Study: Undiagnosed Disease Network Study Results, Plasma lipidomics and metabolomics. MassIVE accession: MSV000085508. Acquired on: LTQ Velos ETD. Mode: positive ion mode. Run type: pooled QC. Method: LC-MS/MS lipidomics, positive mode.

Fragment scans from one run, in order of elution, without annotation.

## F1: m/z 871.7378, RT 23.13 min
425.198	14
526.241	30
540.318	25
587.484	21
589.559	11
597.647	29
612.907	21
633.434	60
643.340	11
648.606	15
687.645	108
688.626	999
689.683	100
693.414	16
730.034	13
730.835	11
741.491	16
748.758	22
795.087	21
802.676	12
811.603	41
812.672	564
813.684	361
823.680	24
825.951	21
829.683	13
835.839	68
837.070	46
838.000	22
840.360	17
841.924	71
850.956	29
852.796	30
853.741	102
854.541	32
855.584	11

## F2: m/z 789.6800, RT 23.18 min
184.117	999
185.056	176
186.045	25
770.733	188
771.725	80

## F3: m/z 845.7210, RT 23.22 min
104.107	77
124.999	37
184.074	999
185.077	108
186.078	39
214.084	16
215.034	18
244.724	17
264.270	70
295.838	19
327.884	17
369.981	32
390.376	27
430.303	31
447.951	16
491.799	43
492.293	27
520.830	45
521.332	102
521.833	81
522.327	25
612.608	140
613.612	69
630.625	66
631.630	32
637.369	27
639.376	22
642.425	21
679.540	21

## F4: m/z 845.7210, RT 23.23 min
184.126	145
186.189	28
460.404	35
461.401	27
492.365	24
521.213	114
522.187	97
530.141	159
530.851	95
531.469	71
607.381	84
612.725	67
613.670	28
630.688	326
631.716	237
632.668	39
635.467	20
637.547	35
661.972	40
662.661	42
676.151	21
753.917	49
754.787	30
786.628	39
798.576	40
807.044	132
809.806	58
810.825	22
815.057	44
815.944	324
816.798	187
826.134	25
827.712	243
836.430	999
837.236	307
845.727	183

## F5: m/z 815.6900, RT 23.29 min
184.037	999
185.070	273
186.070	87
604.731	15
605.566	12
669.730	12
691.725	20
796.822	29
797.772	264
806.898	10

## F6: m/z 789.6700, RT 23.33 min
184.041	999
185.039	194
186.056	57
770.692	141
771.668	134

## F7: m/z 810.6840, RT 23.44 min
104.107	22
125.000	20
146.982	233
169.037	11
184.074	999
185.077	36
262.253	47
263.257	37
264.270	65
278.286	33
283.264	16
586.595	22
587.594	26
604.599	20
605.618	20
626.585	865
627.589	886
688.568	13
750.579	292
751.583	300
810.679	27

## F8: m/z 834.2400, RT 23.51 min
147.066	52
149.045	312
151.042	40
184.074	122
221.085	453
222.085	95
223.081	91
225.044	155
227.039	39
239.095	158
266.999	43
281.052	370
282.052	128
283.049	148
285.010	97
299.063	310
300.062	99
301.059	134
341.019	142
342.017	64
343.017	103
355.071	999
356.072	464
357.069	689
359.030	138
360.030	69
361.028	93
400.985	47
402.984	49
415.038	176
416.038	127
417.036	205
429.090	86
430.091	45
431.088	86
632.634	61

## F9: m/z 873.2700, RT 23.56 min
513.492	65
549.821	33
601.000	34
601.672	49
613.475	57
631.574	76
689.787	171
690.740	144
710.816	148
711.662	53
731.757	33
736.753	33
743.606	108
748.915	57
750.673	40
785.664	87
809.735	34
812.788	219
813.727	999
814.695	682
815.900	60
826.982	59
827.728	68
828.944	37
830.848	35
837.047	51
837.912	70
841.207	35
843.140	124
843.979	54
847.754	42
854.717	346
855.717	387
856.744	156
858.935	44
864.240	33

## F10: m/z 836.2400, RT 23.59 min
146.982	106
149.045	21
184.074	127
185.077	27
221.084	17
281.051	13
283.048	10
299.062	11
301.059	11
355.071	21
356.071	20
357.069	39
612.606	22
630.617	18
652.602	999
653.608	103
776.595	349
777.599	39

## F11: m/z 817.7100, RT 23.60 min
184.051	999
185.031	268
186.042	86
693.606	20
739.471	11
757.607	43
758.790	24
773.572	14
774.717	54
787.395	22
788.237	14
798.550	34
799.748	165
808.636	13

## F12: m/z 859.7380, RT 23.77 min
91.054	36
93.070	50
102.854	17
104.107	42
105.070	23
107.107	17
109.101	23
119.086	35
121.101	21
123.117	18
124.877	17
125.000	25
129.070	19
131.086	21
133.103	28
145.103	21
184.074	999
185.078	35
210.836	16
268.800	20
334.807	16
359.075	21
376.392	46
377.396	61
385.275	331
386.278	272
412.330	22
415.147	29
474.371	87
475.376	81
556.970	18
600.610	43
621.373	37
670.056	19
781.564	25
795.863	22

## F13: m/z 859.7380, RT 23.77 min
184.039	83
385.297	186
386.355	192
413.248	22
469.444	34
474.383	934
475.383	999
512.263	26
525.655	24
548.609	18
550.456	25
574.544	26
585.488	21
601.544	32
618.853	30
620.640	24
621.437	106
635.560	22
676.677	52
696.760	22
697.705	20
718.633	57
769.192	21
797.825	17
799.637	95
800.691	96
801.806	24
823.793	119
824.768	66
829.814	353
830.725	96
840.474	43
841.701	545
842.394	57
850.523	57
851.237	39

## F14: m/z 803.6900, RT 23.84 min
184.076	999
185.089	168
186.081	27
784.799	151
785.795	75

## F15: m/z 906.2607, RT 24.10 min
125.000	14
147.066	89
149.045	459
167.056	64
184.074	346
185.077	44
207.033	83
209.012	28
221.085	652
223.065	20
225.044	385
227.022	14
239.096	239
267.000	107
268.978	18
281.052	454
283.032	10
285.010	287
295.104	45
299.063	393
324.987	26
326.967	44
339.041	11
341.019	734
342.998	13
344.978	80
355.071	999
359.029	675
400.986	179
415.038	207
418.997	66
429.090	333
460.955	13
475.004	54
489.058	33
534.973	16

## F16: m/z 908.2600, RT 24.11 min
147.066	144
149.045	634
167.056	112
184.073	116
207.033	124
221.085	911
222.085	206
223.082	170
225.044	507
226.044	117
239.095	315
267.001	116
281.052	528
282.052	183
283.049	160
285.011	332
287.007	127
299.063	440
300.063	155
301.060	182
341.019	710
342.019	345
343.017	339
355.071	999
356.071	442
357.069	501
359.029	709
360.030	330
361.028	374
400.985	139
402.985	120
415.038	135
417.036	154
429.090	247
430.091	130
431.087	190

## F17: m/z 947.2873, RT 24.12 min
110.140	44
184.074	999
185.079	46
224.780	45
274.238	52
311.300	72
474.499	43
649.317	247
650.325	66
654.612	60
708.393	189
709.403	104
733.928	51
805.892	41
850.250	52
889.635	95
929.528	49

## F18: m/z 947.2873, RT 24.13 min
488.717	13
548.521	19
605.152	12
607.088	16
629.679	13
633.484	15
644.476	12
646.635	12
647.654	12
649.326	21
680.637	14
708.389	187
709.538	83
815.715	999
816.508	22
827.546	14
829.728	61
837.745	78
838.834	25
857.860	20
858.686	19
860.079	12
860.834	15
864.766	71
865.755	17
886.737	83
887.664	76
888.711	31
889.733	22
903.758	12
910.833	21
911.804	36
912.617	11
916.975	11
928.702	123
929.751	82

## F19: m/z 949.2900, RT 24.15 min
249.720	47
311.338	40
628.765	42
641.663	45
709.630	65
710.553	52
711.630	44
719.554	41
739.760	39
789.852	75
815.819	41
816.889	255
817.945	999
832.792	43
834.709	42
837.926	143
838.876	111
855.490	39
864.150	92
865.012	47
884.424	50
885.090	47
888.973	290
889.769	62
890.830	75
904.863	47
905.763	38
907.974	42
912.829	74
913.983	71
923.752	48
926.184	44
927.936	37
931.035	172
931.716	160
932.773	115

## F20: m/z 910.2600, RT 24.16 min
147.066	174
149.045	863
150.043	160
151.042	292
184.074	465
221.085	967
222.086	432
223.082	436
225.043	550
226.046	184
227.040	309
239.096	430
241.093	230
281.052	548
282.053	341
283.048	414
285.010	242
287.007	239
299.063	329
300.062	238
301.060	375
341.019	540
342.019	524
343.016	809
344.017	299
355.071	809
356.072	573
357.069	999
358.069	310
359.032	423
360.030	416
361.028	711
362.026	223
402.982	212
417.037	165
431.087	267

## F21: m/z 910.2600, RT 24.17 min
267.104	83
268.982	44
281.100	78
282.054	63
283.081	84
285.050	48
340.987	93
341.993	93
343.083	159
344.065	50
345.132	68
355.056	286
356.066	232
357.033	423
358.129	149
359.035	159
361.027	56
429.146	351
430.105	394
431.079	999
432.072	414
433.097	341
505.068	39
506.090	66
507.102	46
633.503	100
634.587	46
635.471	78
837.747	40
850.795	48
871.581	66
873.774	71
874.808	46
891.713	160
892.660	122
893.329	152

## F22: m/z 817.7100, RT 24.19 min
184.074	999
185.081	271
186.061	92
798.986	26
799.787	278

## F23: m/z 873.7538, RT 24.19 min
184.078	164
221.225	113
488.519	165
534.274	87
589.662	145
590.551	150
595.691	93
599.515	199
600.587	147
601.561	90
615.038	180
635.492	664
672.593	100
690.081	120
690.715	528
704.659	87
706.034	116
722.055	90
727.673	82
743.686	93
750.757	101
771.190	88
786.764	86
813.707	195
814.715	582
815.696	560
837.723	801
838.796	536
839.725	156
844.014	185
844.965	122
849.144	110
853.568	80
855.013	334
855.839	999
856.705	479

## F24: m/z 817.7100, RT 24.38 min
125.000	40
184.074	999
185.077	180
186.078	58

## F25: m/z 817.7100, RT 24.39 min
184.034	999
185.057	230
186.062	78
671.762	13
693.690	26
757.594	30
758.775	11
798.962	35
799.805	294
800.745	11

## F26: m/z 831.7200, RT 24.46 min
184.065	999
185.068	249
186.035	94
771.698	26
772.736	21
812.932	38
813.807	347

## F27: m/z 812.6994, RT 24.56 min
125.000	26
184.074	999
185.078	67
198.090	11
264.270	41
283.263	15
339.289	22
753.754	24
754.746	15

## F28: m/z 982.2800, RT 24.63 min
221.097	69
249.035	45
265.053	50
267.027	139
268.991	71
281.051	810
282.065	288
283.139	264
295.176	46
299.055	248
300.154	83
301.075	69
325.028	81
341.021	249
342.052	117
343.072	146
355.069	547
356.081	231
357.168	231
359.077	81
360.137	49
361.071	58
371.210	42
415.208	50
416.068	47
417.096	84
429.108	999
430.141	538
431.140	789
502.477	59
503.164	603
504.174	560
505.193	779
963.747	50
964.750	47
965.422	160

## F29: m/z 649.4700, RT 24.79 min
348.285	57
385.268	66
386.293	99
441.341	503
442.337	999
443.312	314
591.456	53
592.490	363
593.460	240
630.736	58
631.687	116

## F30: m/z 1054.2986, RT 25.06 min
109.884	16
126.920	14
147.066	97
149.045	559
167.056	84
188.177	15
207.033	114
209.011	48
221.085	816
225.044	509
239.096	284
265.022	19
267.000	138
268.980	18
281.052	741
283.032	30
285.010	374
295.104	52
299.063	660
310.663	17
317.151	14
324.988	44
326.967	81
341.019	512
344.977	165
355.071	999
359.029	514
400.986	165
415.038	338
418.996	41
429.091	130
460.949	31
475.006	60
588.010	20
805.943	16
819.347	18

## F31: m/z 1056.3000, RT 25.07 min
147.066	166
149.045	823
167.056	164
207.032	88
221.085	897
222.085	164
223.081	128
225.044	625
226.043	100
239.095	373
267.001	123
281.052	819
282.053	260
283.049	193
285.010	410
286.011	84
299.063	751
300.063	227
301.061	161
341.019	594
342.019	200
343.017	198
344.978	186
355.071	999
356.072	427
357.068	310
359.029	502
360.030	146
361.027	201
400.986	122
401.984	88
402.983	114
415.038	229
416.037	132
417.037	195
429.089	91

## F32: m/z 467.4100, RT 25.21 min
95.053	22
97.058	19
109.081	150
111.073	37
123.063	88
137.085	65
151.197	16
155.085	53
165.151	22
183.148	341
193.213	27
211.159	363
221.198	11
223.150	11
235.193	7
237.105	9
239.203	59
267.232	18
281.199	17
335.198	10
337.121	10
353.285	10
365.228	7
379.316	16
405.356	8
407.266	43
409.199	15
421.452	12
422.476	8
423.263	18
431.395	11
448.491	20
449.312	87
450.327	46
458.813	37
467.405	999

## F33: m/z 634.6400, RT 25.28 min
95.085	19
109.101	15
121.102	15
135.117	13
252.270	118
253.273	122
254.276	30
264.269	861
265.272	999
266.277	238
282.280	225
283.283	257
284.286	59
368.390	96
369.393	46
370.396	17
393.394	12
615.628	48
616.639	164
634.646	56

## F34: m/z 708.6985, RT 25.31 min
279.270	31
323.379	61
341.412	34
353.258	24
409.981	23
411.329	95
435.355	35
449.353	28
452.399	59
463.682	40
465.405	33
506.429	24
519.538	25
523.678	31
535.648	26
563.475	24
576.912	28
578.333	35
579.500	24
620.552	24
621.523	24
632.788	489
634.332	41
635.711	36
637.712	24
648.626	62
649.749	70
650.797	999
651.961	42
652.921	39
663.593	278
664.481	90
672.796	66
673.606	62
690.654	704
691.716	249

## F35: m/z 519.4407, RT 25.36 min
109.083	68
119.125	28
123.095	48
133.029	46
135.056	57
137.115	38
147.164	51
149.078	77
161.179	62
163.123	79
165.108	25
175.105	82
177.128	42
183.141	211
189.135	54
203.234	25
221.209	23
235.141	43
241.252	25
245.219	235
249.196	42
257.163	229
263.189	435
283.281	32
301.197	67
319.263	736
335.196	48
427.401	37
445.375	124
459.168	28
463.306	24
500.582	35
501.406	151
502.480	28
510.876	28
519.445	999

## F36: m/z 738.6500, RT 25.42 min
263.232	26
264.259	19
437.423	39
438.400	86
439.431	466
440.433	999
441.409	720
463.378	59
464.405	164
465.398	163
466.363	24
467.401	26
491.445	37
492.448	109
493.468	122
519.531	186
520.502	647
521.463	795
522.225	30
523.451	14
547.520	16
548.515	76
549.506	96
550.474	15
551.538	23
575.530	21
576.555	97
577.550	176
605.582	18
678.480	12
702.765	11
703.688	51
719.978	20
720.895	109
721.721	163
738.651	169

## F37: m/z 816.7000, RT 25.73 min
184.072	19
516.515	12
517.504	45
518.560	108
519.534	139
520.543	115
521.513	121
522.553	12
523.527	11
597.638	27
598.587	116
599.592	193
600.567	18
601.572	29
675.833	26
781.756	77
798.272	15
799.742	999

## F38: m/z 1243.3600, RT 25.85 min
514.366	106
562.621	48
608.671	47
636.878	50
640.521	57
714.704	60
795.975	51
814.575	116
847.565	53
871.711	55
915.260	178
918.094	97
923.954	78
925.879	45
928.805	71
938.865	48
953.137	83
963.876	104
984.802	56
999.779	57
1103.114	55
1119.055	167
1123.022	64
1159.049	111
1175.440	201
1179.808	212
1183.103	235
1184.189	225
1185.468	58
1195.876	55
1207.588	286
1212.724	78
1213.995	67
1225.147	999
1226.026	782
1227.064	99

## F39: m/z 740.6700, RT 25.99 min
439.411	162
440.430	387
441.396	290
465.456	18
466.428	60
467.434	74
468.450	35
469.438	26
493.555	21
494.477	63
495.447	72
496.529	16
497.556	18
521.498	99
522.516	356
523.485	417
524.249	13
549.825	16
550.511	50
551.596	72
578.630	24
579.566	43
704.738	108
722.751	999
723.679	156

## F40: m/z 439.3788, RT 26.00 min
95.077	278
97.077	46
109.097	378
111.115	27
123.073	132
125.125	14
127.086	123
137.066	80
155.099	157
165.135	83
183.173	999
193.243	27
195.107	16
201.207	16
207.139	11
211.178	165
221.196	31
239.189	166
257.278	17
267.243	18
281.230	11
307.193	15
309.160	16
325.265	12
327.164	10
337.134	10
351.069	26
379.107	49
381.127	22
383.123	112
393.205	17
395.164	15
403.325	19
412.279	11
421.305	109
422.314	58
